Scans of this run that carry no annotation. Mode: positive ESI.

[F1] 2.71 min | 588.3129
	peak 86.099 / 112
	peak 103.060 / 70
	peak 180.115 / 85
	peak 185.132 / 95
	peak 188.114 / 75
	peak 199.111 / 164
	peak 217.133 / 319
	peak 218.145 / 105
	peak 227.102 / 827
	peak 228.113 / 72
	peak 229.128 / 212
	peak 230.101 / 77
	peak 233.127 / 80
	peak 234.092 / 80
	peak 235.152 / 87
	peak 245.129 / 174
	peak 247.132 / 224
	peak 249.099 / 77
	peak 268.142 / 75
	peak 273.126 / 87
	peak 286.179 / 107
	peak 326.170 / 167
	peak 335.061 / 92
	peak 342.176 / 85
	peak 344.181 / 999
	peak 345.182 / 130
	peak 376.205 / 70
	peak 413.107 / 72
	peak 421.218 / 77
	peak 437.116 / 75
	peak 454.177 / 72
	peak 456.898 / 110
	peak 472.700 / 72
	peak 473.657 / 90
	peak 491.250 / 122
	peak 542.243 / 90

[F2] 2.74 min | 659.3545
	peak 70.066 / 30
	peak 120.082 / 81
	peak 141.103 / 139
	peak 169.097 / 200
	peak 183.113 / 24
	peak 199.108 / 162
	peak 217.134 / 77
	peak 227.103 / 337
	peak 228.105 / 40
	peak 229.119 / 143
	peak 245.125 / 76
	peak 247.128 / 59
	peak 298.154 / 38
	peak 316.167 / 93
	peak 326.168 / 45
	peak 344.182 / 999
	peak 345.184 / 146
	peak 346.184 / 24
	peak 374.168 / 28
	peak 413.213 / 30
	peak 491.250 / 86
	peak 492.249 / 25
	peak 588.299 / 23

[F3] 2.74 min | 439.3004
	peak 70.066 / 154
	peak 86.096 / 77
	peak 98.059 / 39
	peak 116.075 / 82
	peak 126.062 / 39
	peak 155.155 / 27
	peak 183.150 / 999
	peak 184.158 / 67
	peak 211.144 / 978
	peak 212.147 / 125
	peak 213.144 / 21
	peak 229.154 / 364
	peak 230.160 / 22
	peak 255.175 / 24
	peak 324.231 / 28
	peak 326.206 / 214
	peak 327.212 / 52

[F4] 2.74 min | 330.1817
	peak 70.068 / 383
	peak 72.083 / 422
	peak 84.044 / 290
	peak 91.054 / 232
	peak 96.084 / 132
	peak 102.053 / 120
	peak 116.078 / 120
	peak 118.084 / 159
	peak 120.082 / 577
	peak 132.077 / 128
	peak 141.106 / 267
	peak 145.064 / 132
	peak 151.082 / 116
	peak 158.095 / 151
	peak 167.087 / 124
	peak 169.096 / 999
	peak 170.096 / 341
	peak 176.083 / 120
	peak 183.113 / 166
	peak 185.171 / 120
	peak 192.031 / 159
	peak 197.091 / 112
	peak 199.113 / 426
	peak 200.113 / 248
	peak 217.132 / 720
	peak 227.098 / 360
	peak 228.123 / 124
	peak 235.146 / 147
	peak 245.131 / 546
	peak 252.132 / 174
	peak 254.074 / 128
	peak 270.162 / 407
	peak 281.134 / 143
	peak 298.156 / 697
	peak 316.173 / 321
	peak 317.168 / 139

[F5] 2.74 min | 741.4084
	peak 155.080 / 342
	peak 183.148 / 232
	peak 188.144 / 71
	peak 211.139 / 40
	peak 213.093 / 65
	peak 217.132 / 79
	peak 218.140 / 48
	peak 229.154 / 44
	peak 230.113 / 999
	peak 231.117 / 180
	peak 232.110 / 42
	peak 240.170 / 93
	peak 245.130 / 149
	peak 246.141 / 89
	peak 252.132 / 103
	peak 263.145 / 46
	peak 268.168 / 57
	peak 269.164 / 54
	peak 284.141 / 109
	peak 285.193 / 85
	peak 302.150 / 194
	peak 303.137 / 45
	peak 337.223 / 275
	peak 358.205 / 47
	peak 365.219 / 150
	peak 366.217 / 38
	peak 371.203 / 124
	peak 399.203 / 109
	peak 434.269 / 40
	peak 484.287 / 291
	peak 485.300 / 62
	peak 512.288 / 329
	peak 513.289 / 104
	peak 594.324 / 87
	peak 595.322 / 38
	peak 724.369 / 40

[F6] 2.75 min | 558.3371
	peak 72.079 / 55
	peak 98.063 / 34
	peak 126.054 / 58
	peak 141.099 / 34
	peak 166.088 / 40
	peak 167.118 / 73
	peak 171.151 / 148
	peak 181.083 / 27
	peak 187.067 / 33
	peak 195.112 / 85
	peak 199.141 / 51
	peak 212.143 / 29
	peak 213.119 / 39
	peak 225.100 / 27
	peak 229.151 / 92
	peak 230.125 / 33
	peak 245.122 / 29
	peak 252.102 / 38
	peak 263.142 / 875
	peak 264.142 / 80
	peak 309.148 / 28
	peak 314.167 / 34
	peak 315.133 / 27
	peak 327.222 / 42
	peak 333.096 / 31
	peak 358.191 / 26
	peak 360.191 / 999
	peak 361.195 / 158
	peak 362.086 / 36
	peak 369.045 / 32
	peak 380.210 / 28
	peak 400.700 / 30
	peak 440.133 / 30
	peak 453.209 / 28
	peak 499.256 / 32
	peak 523.221 / 27

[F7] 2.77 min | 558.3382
	peak 70.064 / 40
	peak 72.079 / 44
	peak 86.100 / 52
	peak 98.062 / 58
	peak 126.055 / 60
	peak 154.153 / 32
	peak 166.092 / 65
	peak 167.089 / 38
	peak 169.108 / 32
	peak 171.150 / 173
	peak 195.114 / 86
	peak 196.065 / 33
	peak 199.144 / 84
	peak 229.077 / 32
	peak 229.154 / 66
	peak 233.118 / 39
	peak 246.131 / 41
	peak 248.115 / 37
	peak 251.146 / 36
	peak 263.140 / 899
	peak 264.143 / 118
	peak 265.134 / 35
	peak 299.166 / 38
	peak 324.241 / 37
	peak 327.209 / 52
	peak 328.228 / 37
	peak 337.204 / 44
	peak 342.191 / 34
	peak 343.164 / 39
	peak 351.169 / 37
	peak 360.190 / 999
	peak 361.192 / 255
	peak 364.650 / 42
	peak 441.070 / 37
	peak 494.780 / 49
	peak 517.914 / 39

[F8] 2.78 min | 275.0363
	peak 100.022 / 279
	peak 112.021 / 999
	peak 123.013 / 623
	peak 124.024 / 279
	peak 128.060 / 354
	peak 128.977 / 344
	peak 137.003 / 311
	peak 139.040 / 344
	peak 148.019 / 311
	peak 150.050 / 226
	peak 155.985 / 311
	peak 159.075 / 354
	peak 169.075 / 365
	peak 174.034 / 236
	peak 178.034 / 376
	peak 184.071 / 408
	peak 185.033 / 376
	peak 188.071 / 247
	peak 196.118 / 268
	peak 198.940 / 258
	peak 202.027 / 741
	peak 203.034 / 268
	peak 211.031 / 204
	peak 216.079 / 430
	peak 219.041 / 290
	peak 220.004 / 301
	peak 227.979 / 279
	peak 249.019 / 419
	peak 258.110 / 311
	peak 260.010 / 580
	peak 266.100 / 344
	peak 273.112 / 279

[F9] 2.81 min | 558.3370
	peak 70.070 / 40
	peak 71.076 / 44
	peak 72.079 / 54
	peak 110.073 / 47
	peak 159.074 / 34
	peak 166.088 / 39
	peak 167.116 / 38
	peak 169.118 / 42
	peak 185.128 / 40
	peak 217.128 / 75
	peak 224.088 / 36
	peak 230.148 / 43
	peak 232.106 / 44
	peak 242.077 / 35
	peak 245.108 / 44
	peak 258.102 / 36
	peak 263.139 / 949
	peak 264.141 / 148
	peak 265.152 / 40
	peak 273.073 / 40
	peak 287.161 / 57
	peak 298.119 / 40
	peak 318.179 / 51
	peak 346.134 / 46
	peak 352.161 / 52
	peak 360.194 / 999
	peak 361.191 / 164
	peak 362.195 / 70
	peak 380.831 / 40
	peak 392.197 / 58
	peak 413.172 / 92
	peak 414.196 / 47
	peak 440.240 / 40
	peak 460.816 / 47
	peak 483.207 / 40
	peak 553.312 / 35

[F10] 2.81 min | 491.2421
	peak 104.054 / 240
	peak 105.050 / 132
	peak 116.073 / 202
	peak 120.081 / 209
	peak 125.077 / 90
	peak 130.051 / 153
	peak 136.079 / 94
	peak 138.079 / 108
	peak 147.074 / 118
	peak 183.164 / 111
	peak 201.106 / 205
	peak 203.097 / 104
	peak 211.142 / 97
	peak 212.087 / 111
	peak 217.135 / 999
	peak 229.106 / 473
	peak 233.115 / 122
	peak 235.107 / 90
	peak 243.146 / 111
	peak 245.130 / 574
	peak 246.141 / 94
	peak 247.051 / 108
	peak 263.146 / 317
	peak 264.138 / 97
	peak 265.086 / 94
	peak 275.149 / 115
	peak 306.129 / 129
	peak 323.132 / 90
	peak 328.166 / 174
	peak 338.727 / 111
	peak 360.208 / 101
	peak 376.175 / 202
	peak 377.164 / 111
	peak 386.199 / 94
	peak 406.167 / 108
	peak 487.259 / 97

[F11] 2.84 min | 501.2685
	peak 70.062 / 130
	peak 120.081 / 205
	peak 127.089 / 201
	peak 136.077 / 177
	peak 155.083 / 209
	peak 156.078 / 151
	peak 167.083 / 86
	peak 183.091 / 121
	peak 183.144 / 214
	peak 184.078 / 302
	peak 188.139 / 95
	peak 204.131 / 76
	peak 213.088 / 412
	peak 217.135 / 181
	peak 219.144 / 108
	peak 229.101 / 149
	peak 230.116 / 999
	peak 231.113 / 160
	peak 233.131 / 306
	peak 240.165 / 95
	peak 245.125 / 119
	peak 252.130 / 220
	peak 261.126 / 336
	peak 262.110 / 121
	peak 268.171 / 89
	peak 269.165 / 80
	peak 301.191 / 97
	peak 302.146 / 104
	peak 329.181 / 80
	peak 337.222 / 246
	peak 338.222 / 110
	peak 390.172 / 142
	peak 399.200 / 88
	peak 408.194 / 86
	peak 451.925 / 76
	peak 476.247 / 80

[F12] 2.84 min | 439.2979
	peak 70.068 / 154
	peak 86.094 / 165
	peak 98.062 / 90
	peak 119.049 / 60
	peak 153.134 / 62
	peak 155.080 / 52
	peak 180.106 / 64
	peak 183.152 / 526
	peak 184.054 / 58
	peak 184.162 / 155
	peak 185.162 / 54
	peak 195.104 / 116
	peak 197.137 / 58
	peak 201.128 / 52
	peak 203.106 / 50
	peak 204.098 / 62
	peak 211.143 / 754
	peak 212.136 / 112
	peak 213.127 / 50
	peak 214.088 / 56
	peak 215.087 / 62
	peak 217.135 / 52
	peak 220.155 / 50
	peak 225.116 / 76
	peak 226.154 / 50
	peak 229.153 / 999
	peak 230.159 / 211
	peak 249.100 / 66
	peak 324.234 / 50
	peak 326.211 / 682
	peak 327.216 / 245
	peak 352.699 / 70
	peak 356.276 / 52
	peak 358.183 / 52
	peak 393.043 / 52
	peak 399.196 / 64

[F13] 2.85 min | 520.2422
	peak 120.081 / 134
	peak 136.072 / 123
	peak 191.085 / 130
	peak 233.127 / 193
	peak 259.128 / 90
	peak 262.098 / 96
	peak 282.090 / 148
	peak 292.141 / 87
	peak 296.117 / 87
	peak 301.153 / 99
	peak 310.153 / 114
	peak 324.141 / 107
	peak 338.657 / 213
	peak 359.664 / 130
	peak 372.690 / 87
	peak 383.685 / 96
	peak 391.679 / 574
	peak 392.178 / 116
	peak 392.690 / 110
	peak 393.186 / 103
	peak 394.191 / 226
	peak 394.703 / 99
	peak 395.687 / 99
	peak 404.691 / 87
	peak 405.666 / 83
	peak 409.191 / 103
	peak 430.184 / 119
	peak 454.195 / 146
	peak 454.680 / 94
	peak 462.731 / 170
	peak 463.209 / 96
	peak 463.704 / 125
	peak 464.216 / 83
	peak 475.726 / 999
	peak 476.228 / 432
	peak 511.727 / 170

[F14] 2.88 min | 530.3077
	peak 70.066 / 25
	peak 120.083 / 43
	peak 127.088 / 228
	peak 155.083 / 259
	peak 183.152 / 31
	peak 217.136 / 29
	peak 229.156 / 999
	peak 230.157 / 104
	peak 245.130 / 23
	peak 274.154 / 28
	peak 284.141 / 50
	peak 302.153 / 36
	peak 376.224 / 26
	peak 383.224 / 26

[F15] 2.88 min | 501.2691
	peak 70.068 / 140
	peak 120.080 / 93
	peak 133.059 / 88
	peak 136.076 / 110
	peak 155.085 / 246
	peak 183.153 / 171
	peak 204.139 / 73
	peak 211.142 / 62
	peak 212.106 / 53
	peak 213.088 / 256
	peak 214.072 / 49
	peak 217.134 / 119
	peak 218.127 / 50
	peak 230.114 / 999
	peak 231.124 / 139
	peak 233.128 / 148
	peak 234.130 / 65
	peak 240.172 / 157
	peak 245.129 / 119
	peak 252.132 / 179
	peak 253.136 / 53
	peak 261.128 / 167
	peak 262.133 / 50
	peak 269.166 / 84
	peak 301.188 / 121
	peak 302.151 / 134
	peak 318.146 / 82
	peak 329.186 / 71
	peak 337.222 / 263
	peak 338.226 / 105
	peak 399.202 / 64
	peak 400.203 / 81
	peak 408.195 / 62
	peak 415.186 / 82
	peak 477.265 / 67
	peak 484.282 / 76

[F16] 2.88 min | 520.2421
	peak 84.077 / 128
	peak 130.051 / 139
	peak 141.099 / 157
	peak 187.128 / 124
	peak 214.079 / 139
	peak 215.134 / 139
	peak 219.126 / 128
	peak 269.135 / 139
	peak 272.142 / 157
	peak 278.118 / 143
	peak 282.118 / 128
	peak 309.149 / 183
	peak 315.151 / 128
	peak 344.772 / 135
	peak 346.146 / 146
	peak 350.668 / 260
	peak 359.218 / 143
	peak 381.176 / 227
	peak 381.695 / 128
	peak 383.686 / 135
	peak 391.682 / 468
	peak 392.192 / 249
	peak 393.185 / 348
	peak 394.187 / 348
	peak 399.150 / 135
	peak 422.207 / 154
	peak 430.197 / 410
	peak 432.191 / 154
	peak 461.735 / 146
	peak 462.708 / 157
	peak 463.215 / 476
	peak 475.729 / 999
	peak 476.232 / 933
	peak 476.728 / 344
	peak 511.718 / 179
	peak 512.734 / 190

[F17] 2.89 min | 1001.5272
	peak 127.088 / 116
	peak 136.080 / 187
	peak 155.080 / 225
	peak 183.149 / 287
	peak 217.132 / 111
	peak 229.159 / 149
	peak 230.117 / 623
	peak 231.112 / 154
	peak 233.132 / 368
	peak 240.171 / 208
	peak 245.133 / 119
	peak 252.144 / 225
	peak 261.126 / 273
	peak 337.224 / 999
	peak 338.235 / 276
	peak 347.191 / 92
	peak 365.217 / 596
	peak 366.223 / 203
	peak 390.182 / 176
	peak 391.186 / 125
	peak 434.276 / 152
	peak 435.280 / 122
	peak 440.247 / 103
	peak 476.247 / 106
	peak 486.408 / 103
	peak 505.243 / 108
	peak 513.279 / 127
	peak 531.295 / 125
	peak 552.283 / 92
	peak 561.545 / 92
	peak 594.325 / 709
	peak 595.334 / 290
	peak 741.400 / 100
	peak 772.400 / 336
	peak 937.297 / 127
	peak 1001.519 / 279

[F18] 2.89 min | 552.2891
	peak 138.090 / 77
	peak 155.073 / 60
	peak 183.151 / 215
	peak 195.074 / 99
	peak 211.151 / 133
	peak 217.085 / 65
	peak 227.162 / 47
	peak 229.154 / 291
	peak 230.165 / 101
	peak 243.130 / 60
	peak 265.093 / 52
	peak 277.916 / 58
	peak 284.132 / 50
	peak 285.081 / 58
	peak 295.123 / 54
	peak 296.140 / 177
	peak 314.111 / 49
	peak 318.134 / 67
	peak 324.125 / 80
	peak 326.205 / 77
	peak 327.213 / 47
	peak 330.135 / 56
	peak 342.151 / 52
	peak 358.107 / 50
	peak 361.214 / 50
	peak 382.189 / 52
	peak 383.162 / 56
	peak 400.701 / 62
	peak 410.224 / 49
	peak 438.201 / 106
	peak 439.198 / 999
	peak 440.200 / 301
	peak 472.147 / 52
	peak 476.242 / 65
	peak 498.758 / 50
	peak 552.283 / 863

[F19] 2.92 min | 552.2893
	peak 86.100 / 103
	peak 127.092 / 114
	peak 136.077 / 140
	peak 152.071 / 107
	peak 176.083 / 144
	peak 183.146 / 472
	peak 191.081 / 151
	peak 196.172 / 107
	peak 197.075 / 133
	peak 211.147 / 343
	peak 212.136 / 155
	peak 213.082 / 129
	peak 227.104 / 92
	peak 229.155 / 999
	peak 239.162 / 103
	peak 242.068 / 118
	peak 251.138 / 114
	peak 258.113 / 114
	peak 289.120 / 96
	peak 291.118 / 100
	peak 296.137 / 151
	peak 297.113 / 92
	peak 306.117 / 103
	peak 307.123 / 96
	peak 324.138 / 107
	peak 335.136 / 136
	peak 336.193 / 114
	peak 342.142 / 177
	peak 348.146 / 100
	peak 394.189 / 162
	peak 412.693 / 111
	peak 424.955 / 100
	peak 432.173 / 129
	peak 439.194 / 962
	peak 510.312 / 111
	peak 552.282 / 490

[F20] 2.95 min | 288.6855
	peak 70.063 / 104
	peak 71.071 / 77
	peak 81.041 / 59
	peak 85.085 / 75
	peak 86.100 / 79
	peak 92.048 / 70
	peak 93.047 / 68
	peak 95.062 / 75
	peak 107.058 / 68
	peak 109.072 / 70
	peak 110.073 / 999
	peak 116.071 / 114
	peak 120.053 / 84
	peak 157.107 / 73
	peak 159.066 / 64
	peak 166.055 / 93
	peak 166.129 / 145
	peak 178.059 / 61
	peak 178.135 / 427
	peak 179.141 / 89
	peak 189.095 / 73
	peak 205.137 / 73
	peak 206.124 / 77
	peak 207.160 / 102
	peak 212.143 / 82
	peak 213.995 / 59
	peak 215.106 / 70
	peak 222.155 / 70
	peak 223.156 / 470
	peak 224.165 / 232
	peak 229.172 / 100
	peak 230.943 / 77
	peak 233.141 / 91
	peak 240.148 / 68
	peak 245.172 / 70
	peak 251.146 / 288

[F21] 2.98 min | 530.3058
	peak 70.067 / 72
	peak 127.089 / 228
	peak 155.082 / 517
	peak 156.080 / 68
	peak 173.110 / 58
	peak 183.138 / 56
	peak 200.914 / 58
	peak 212.078 / 45
	peak 217.130 / 81
	peak 229.157 / 999
	peak 230.153 / 126
	peak 231.133 / 120
	peak 235.127 / 74
	peak 245.132 / 46
	peak 258.123 / 79
	peak 274.171 / 64
	peak 276.154 / 45
	peak 284.145 / 62
	peak 285.142 / 62
	peak 286.172 / 91
	peak 287.183 / 93
	peak 302.150 / 45
	peak 315.156 / 64
	peak 330.217 / 66
	peak 365.161 / 72
	peak 370.184 / 46
	peak 371.208 / 48
	peak 376.216 / 46
	peak 377.209 / 81
	peak 383.211 / 52
	peak 389.123 / 58
	peak 390.709 / 60
	peak 399.190 / 72
	peak 401.198 / 46
	peak 464.202 / 52
	peak 502.694 / 52

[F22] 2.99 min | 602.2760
	peak 116.070 / 224
	peak 120.081 / 54
	peak 164.073 / 59
	peak 167.086 / 250
	peak 202.099 / 76
	peak 212.106 / 51
	peak 215.083 / 122
	peak 217.135 / 999
	peak 218.133 / 191
	peak 227.104 / 51
	peak 230.143 / 71
	peak 243.080 / 76
	peak 245.128 / 581
	peak 246.139 / 133
	peak 247.152 / 59
	peak 257.100 / 76
	peak 262.133 / 69
	peak 263.143 / 209
	peak 284.156 / 64
	peak 285.759 / 79
	peak 303.059 / 76
	peak 311.191 / 64
	peak 326.191 / 163
	peak 340.131 / 242
	peak 350.715 / 76
	peak 360.190 / 153
	peak 361.200 / 64
	peak 384.160 / 99
	peak 391.175 / 74
	peak 425.717 / 59
	peak 434.694 / 92
	peak 479.739 / 117
	peak 502.280 / 112
	peak 521.284 / 69
	peak 536.189 / 89
	peak 552.503 / 82

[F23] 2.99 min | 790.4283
	peak 70.070 / 49
	peak 98.062 / 54
	peak 120.085 / 139
	peak 136.079 / 182
	peak 147.043 / 52
	peak 147.113 / 54
	peak 155.080 / 291
	peak 173.103 / 52
	peak 217.128 / 113
	peak 229.154 / 794
	peak 230.160 / 153
	peak 233.127 / 80
	peak 245.126 / 50
	peak 246.101 / 57
	peak 261.126 / 231
	peak 270.150 / 57
	peak 286.182 / 215
	peak 337.224 / 137
	peak 372.198 / 59
	peak 383.227 / 999
	peak 384.233 / 281
	peak 390.182 / 54
	peak 397.110 / 52
	peak 408.191 / 201
	peak 409.130 / 71
	peak 431.304 / 61
	peak 457.716 / 59
	peak 494.680 / 52
	peak 505.236 / 75
	peak 506.259 / 61
	peak 530.284 / 140
	peak 532.315 / 54
	peak 551.275 / 71
	peak 610.226 / 54
	peak 627.366 / 61
	peak 628.340 / 55

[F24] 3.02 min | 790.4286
	peak 120.083 / 93
	peak 136.077 / 90
	peak 155.082 / 169
	peak 217.134 / 106
	peak 229.153 / 671
	peak 230.155 / 101
	peak 231.162 / 35
	peak 233.129 / 212
	peak 234.136 / 35
	peak 244.129 / 34
	peak 245.131 / 146
	peak 252.129 / 34
	peak 261.126 / 197
	peak 262.128 / 38
	peak 270.149 / 106
	peak 286.174 / 201
	peak 287.178 / 94
	peak 318.154 / 41
	peak 337.220 / 34
	peak 341.159 / 33
	peak 366.221 / 42
	peak 383.225 / 999
	peak 384.227 / 241
	peak 385.231 / 49
	peak 390.183 / 40
	peak 399.205 / 38
	peak 408.187 / 123
	peak 409.189 / 44
	peak 499.611 / 36
	peak 505.256 / 72
	peak 530.302 / 119
	peak 531.293 / 79
	peak 540.640 / 32
	peak 562.260 / 52
	peak 627.344 / 49
	peak 628.343 / 35

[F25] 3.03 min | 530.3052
	peak 102.059 / 86
	peak 127.088 / 404
	peak 136.072 / 79
	peak 155.079 / 354
	peak 156.082 / 116
	peak 183.148 / 93
	peak 191.081 / 79
	peak 226.124 / 66
	peak 229.155 / 999
	peak 230.145 / 89
	peak 231.097 / 103
	peak 233.075 / 89
	peak 250.157 / 73
	peak 251.156 / 76
	peak 255.111 / 79
	peak 256.122 / 109
	peak 270.107 / 66
	peak 279.160 / 83
	peak 281.058 / 76
	peak 284.139 / 46
	peak 309.114 / 79
	peak 313.184 / 122
	peak 343.187 / 69
	peak 351.192 / 79
	peak 359.120 / 69
	peak 368.175 / 76
	peak 380.134 / 69
	peak 383.210 / 185
	peak 393.118 / 69
	peak 399.208 / 103
	peak 427.125 / 63
	peak 458.274 / 66
	peak 462.240 / 86
	peak 487.011 / 79
	peak 492.159 / 126
	peak 518.289 / 63

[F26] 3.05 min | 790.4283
	peak 120.083 / 38
	peak 127.087 / 30
	peak 136.075 / 78
	peak 152.086 / 23
	peak 155.083 / 72
	peak 183.144 / 47
	peak 217.132 / 112
	peak 229.154 / 604
	peak 230.148 / 40
	peak 233.131 / 141
	peak 234.133 / 48
	peak 245.129 / 59
	peak 246.130 / 39
	peak 252.133 / 56
	peak 261.122 / 231
	peak 270.146 / 54
	peak 286.176 / 381
	peak 287.178 / 65
	peak 301.186 / 24
	peak 337.222 / 66
	peak 365.222 / 30
	peak 366.221 / 52
	peak 383.225 / 999
	peak 384.231 / 188
	peak 384.972 / 24
	peak 389.273 / 29
	peak 390.179 / 35
	peak 391.174 / 26
	peak 408.188 / 57
	peak 477.253 / 47
	peak 505.244 / 72
	peak 530.293 / 215
	peak 531.303 / 59
	peak 534.271 / 27
	peak 562.266 / 58
	peak 627.351 / 34

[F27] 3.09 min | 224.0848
	peak 84.962 / 82
	peak 119.962 / 85
	peak 128.052 / 77
	peak 153.039 / 135
	peak 170.062 / 126
	peak 171.056 / 60
	peak 175.094 / 68
	peak 179.060 / 999
	peak 179.132 / 56
	peak 180.062 / 150
	peak 181.070 / 165
	peak 197.072 / 77
	peak 198.078 / 94
	peak 207.052 / 370
	peak 208.054 / 247
	peak 219.059 / 70

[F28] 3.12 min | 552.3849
	peak 70.070 / 38
	peak 82.015 / 29
	peak 86.096 / 75
	peak 110.073 / 29
	peak 126.055 / 29
	peak 132.842 / 37
	peak 155.136 / 34
	peak 166.079 / 41
	peak 177.082 / 36
	peak 183.152 / 360
	peak 194.150 / 31
	peak 200.110 / 30
	peak 211.145 / 480
	peak 212.147 / 105
	peak 229.157 / 999
	peak 230.161 / 97
	peak 231.165 / 32
	peak 255.162 / 49
	peak 257.100 / 54
	peak 259.117 / 31
	peak 295.056 / 30
	peak 306.212 / 48
	peak 309.675 / 44
	peak 317.065 / 32
	peak 324.124 / 29
	peak 324.225 / 117
	peak 329.164 / 50
	peak 342.243 / 110
	peak 343.235 / 32
	peak 344.038 / 30
	peak 351.061 / 31
	peak 357.106 / 30
	peak 421.820 / 46
	peak 426.704 / 38
	peak 485.185 / 36
	peak 502.222 / 30

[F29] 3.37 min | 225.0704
	peak 150.042 / 36
	peak 152.051 / 86
	peak 153.043 / 106
	peak 154.042 / 67
	peak 159.066 / 41
	peak 163.111 / 33
	peak 170.087 / 44
	peak 171.056 / 132
	peak 177.014 / 30
	peak 178.033 / 55
	peak 178.950 / 27
	peak 179.060 / 999
	peak 180.063 / 292
	peak 195.084 / 40
	peak 197.070 / 98
	peak 199.075 / 57
	peak 207.055 / 173
	peak 208.057 / 89
	peak 209.081 / 48

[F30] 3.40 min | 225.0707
	peak 119.961 / 23
	peak 130.038 / 26
	peak 152.047 / 91
	peak 153.045 / 71
	peak 178.033 / 22
	peak 179.061 / 999
	peak 180.063 / 255
	peak 197.070 / 53
	peak 207.056 / 576
	peak 208.056 / 80

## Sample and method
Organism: Pseudomonas aeruginosa
Acquired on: microTOF LC
Genotype: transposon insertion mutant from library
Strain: PA14
Extract: ethyl acetate/methanol
Study: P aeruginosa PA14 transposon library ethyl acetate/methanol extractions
